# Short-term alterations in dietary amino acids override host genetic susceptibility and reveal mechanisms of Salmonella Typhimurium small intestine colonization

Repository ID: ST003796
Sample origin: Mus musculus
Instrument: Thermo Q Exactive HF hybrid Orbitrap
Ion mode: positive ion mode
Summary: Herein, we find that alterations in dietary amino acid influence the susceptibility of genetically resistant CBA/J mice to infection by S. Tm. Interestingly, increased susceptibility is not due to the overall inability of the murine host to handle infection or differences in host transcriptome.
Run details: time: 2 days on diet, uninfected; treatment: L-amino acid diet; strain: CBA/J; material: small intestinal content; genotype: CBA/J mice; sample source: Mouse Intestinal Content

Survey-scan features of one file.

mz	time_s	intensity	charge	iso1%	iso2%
423.2236	526	4.5e5	-	-	-
299.0849	527	8.1e5	1	14	-
646.3754	527	3.9e5	-	-	-
278.1532	527	1.1e6	1	12	-
865.7909	527	5.3e5	3	136	-
84.0448	527	6.6e5	-	-	-
223.1666	527	6.1e5	1	14	-
866.4593	527	5.7e5	-	-	-
866.7935	527	4.1e5	-	-	-
553.1988	527	2.6e6	1	23	5
310.0962	527	8.2e5	-	-	-
586.2090	527	5.0e5	1	25	-
896.4659	527	3.9e5	2	73	-
446.2720	527	3.8e5	1	30	-
351.1761	528	2.0e6	-	-	-
695.9261	528	4.7e5	2	83	-
278.1004	528	5.3e5	-	-	-
475.7689	528	4.4e5	-	-	-
304.1503	529	6.2e5	1	18	-
566.2567	529	6.7e5	2	55	-
276.1191	529	1.2e6	1	20	-
664.1435	529	1.1e6	1	31	-
202.0711	529	1.1e6	-	-	-
204.0980	529	7.2e5	-	-	-
163.0714	529	5.2e5	-	-	-
542.2569	530	4.3e5	-	-	-
895.9491	530	9.1e5	2	108	-
326.1822	530	5.5e5	-	-	-
563.8087	530	4.3e5	-	-	-
205.0820	531	2.3e6	1	10	-
503.7835	531	9.4e5	2	54	-
331.2338	531	7.5e5	-	-	-
443.1952	531	6.5e5	-	-	-
325.1129	531	4.0e5	-	-	-
564.3137	531	8.7e5	-	-	-
896.9503	531	4.5e5	-	-	-
571.3451	532	5.7e5	1	27	-
347.2288	532	9.4e5	1	19	-
247.1846	532	4.0e5	-	-	-
527.7529	532	7.4e5	-	-	-
